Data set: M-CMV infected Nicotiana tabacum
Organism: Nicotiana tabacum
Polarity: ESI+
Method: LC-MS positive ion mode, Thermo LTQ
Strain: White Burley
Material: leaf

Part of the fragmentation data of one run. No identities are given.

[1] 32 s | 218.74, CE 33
Ion m/z	Relative intensity
200.92	100
218.77	43

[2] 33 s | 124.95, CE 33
Ion m/z	Relative intensity
68.04	5
80.82	8
81.77	5
84.72	5
92.73	4
96.96	8
98.14	3
99.13	3
104.89	3
105.99	12
106.94	100
109.13	3
114.70	3
124.91	73

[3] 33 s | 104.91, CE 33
Ion m/z	Relative intensity
86.89	100
104.68	52

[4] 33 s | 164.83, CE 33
Ion m/z	Relative intensity
105.94	3
106.96	5
117.94	3
118.84	2
120.96	3
123.07	3
130.87	6
131.82	13
132.94	22
133.98	3
135.95	2
137.07	4
145.90	8
146.95	100
164.86	13

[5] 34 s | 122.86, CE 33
Ion m/z	Relative intensity
104.81	100
122.98	4

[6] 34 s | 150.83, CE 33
Ion m/z	Relative intensity
132.81	100
151.05	6

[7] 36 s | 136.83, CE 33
Ion m/z	Relative intensity
80.89	13
90.95	6
93.00	41
95.03	21
99.99	4
102.99	3
104.00	2
104.91	2
107.66	12
108.95	16
116.01	5
116.91	3
117.76	100
118.97	75
136.94	64

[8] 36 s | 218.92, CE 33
Ion m/z	Relative intensity
200.94	100
218.81	45

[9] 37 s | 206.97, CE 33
Ion m/z	Relative intensity
122.87	100

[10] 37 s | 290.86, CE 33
Ion m/z	Relative intensity
206.86	100

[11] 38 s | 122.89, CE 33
Ion m/z	Relative intensity
105.01	1
122.78	100

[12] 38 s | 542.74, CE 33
Ion m/z	Relative intensity
290.86	17
374.71	7
458.69	100

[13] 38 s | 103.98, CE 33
Ion m/z	Relative intensity
103.94	100

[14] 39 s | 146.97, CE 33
Ion m/z	Relative intensity
129.87	100

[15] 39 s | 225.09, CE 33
Ion m/z	Relative intensity
73.83	3
101.79	100
102.98	4
123.94	99
125.06	5

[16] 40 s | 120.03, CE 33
Ion m/z	Relative intensity
73.86	81
101.95	100
119.88	59

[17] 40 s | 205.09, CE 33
Ion m/z	Relative intensity
169.49	18
170.10	33
186.22	17
187.07	100
187.97	7

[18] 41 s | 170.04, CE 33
Ion m/z	Relative intensity
55.96	5
71.79	8
73.84	28
77.90	79
78.87	2
88.94	2
101.98	3
122.90	10
123.88	4
133.91	9
141.01	15
142.99	2
150.22	3
151.12	29
152.02	100
153.04	7
154.18	2
156.07	3
169.93	3

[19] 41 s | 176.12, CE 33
Ion m/z	Relative intensity
158.37	8
159.03	100

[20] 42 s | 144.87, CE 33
Ion m/z	Relative intensity
68.81	4
72.80	3
84.95	9
96.89	8
97.94	5
98.93	8
108.88	3
116.93	4
126.05	6
126.92	100
145.19	4

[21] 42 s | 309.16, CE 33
Ion m/z	Relative intensity
273.19	23
274.24	2
291.16	100

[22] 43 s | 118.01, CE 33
Ion m/z	Relative intensity
86.90	7
99.95	87
100.94	11
117.92	100

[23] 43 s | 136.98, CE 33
Ion m/z	Relative intensity
90.88	38
108.71	15
118.89	100

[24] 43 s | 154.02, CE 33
Ion m/z	Relative intensity
106.87	2
109.02	2
134.97	7
136.43	30
137.03	100

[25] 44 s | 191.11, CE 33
Ion m/z	Relative intensity
61.88	22
127.97	2
173.00	100
174.12	35

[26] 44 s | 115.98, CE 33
Ion m/z	Relative intensity
69.84	41
115.96	100

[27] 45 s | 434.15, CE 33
Ion m/z	Relative intensity
254.99	47
416.79	100

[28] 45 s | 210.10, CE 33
Ion m/z	Relative intensity
193.09	100

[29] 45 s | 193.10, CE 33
Ion m/z	Relative intensity
128.94	4
138.99	4
146.87	100
156.94	80
164.15	2
164.96	7
174.97	14

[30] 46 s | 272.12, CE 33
Ion m/z	Relative intensity
255.02	100

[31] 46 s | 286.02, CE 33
Ion m/z	Relative intensity
123.89	100
251.16	9
268.84	6

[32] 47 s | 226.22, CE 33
Ion m/z	Relative intensity
102.90	20
123.89	100
124.87	6

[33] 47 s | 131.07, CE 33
Ion m/z	Relative intensity
113.90	100
131.03	19

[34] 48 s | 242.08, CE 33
Ion m/z	Relative intensity
188.93	22
206.35	5
207.04	17
223.36	12
223.98	100
224.93	33

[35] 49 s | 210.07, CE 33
Ion m/z	Relative intensity
192.89	100

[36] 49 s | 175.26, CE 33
Ion m/z	Relative intensity
69.99	2
84.00	4
112.02	100
112.98	4
115.01	3
115.92	2
128.07	24
128.95	79
130.08	4
156.96	30
157.96	4

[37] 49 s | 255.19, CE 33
Ion m/z	Relative intensity
122.98	100

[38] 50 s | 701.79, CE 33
Ion m/z	Relative intensity
275.38	98
326.30	12
341.27	12
356.98	43
358.32	33
359.25	23
360.26	44
371.14	29
423.67	44
445.17	37
503.28	64
504.53	60
510.41	71
529.32	73
530.37	100
577.99	43
682.83	65

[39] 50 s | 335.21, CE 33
Ion m/z	Relative intensity
122.96	100

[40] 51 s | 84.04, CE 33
Ion m/z	Relative intensity
83.93	100
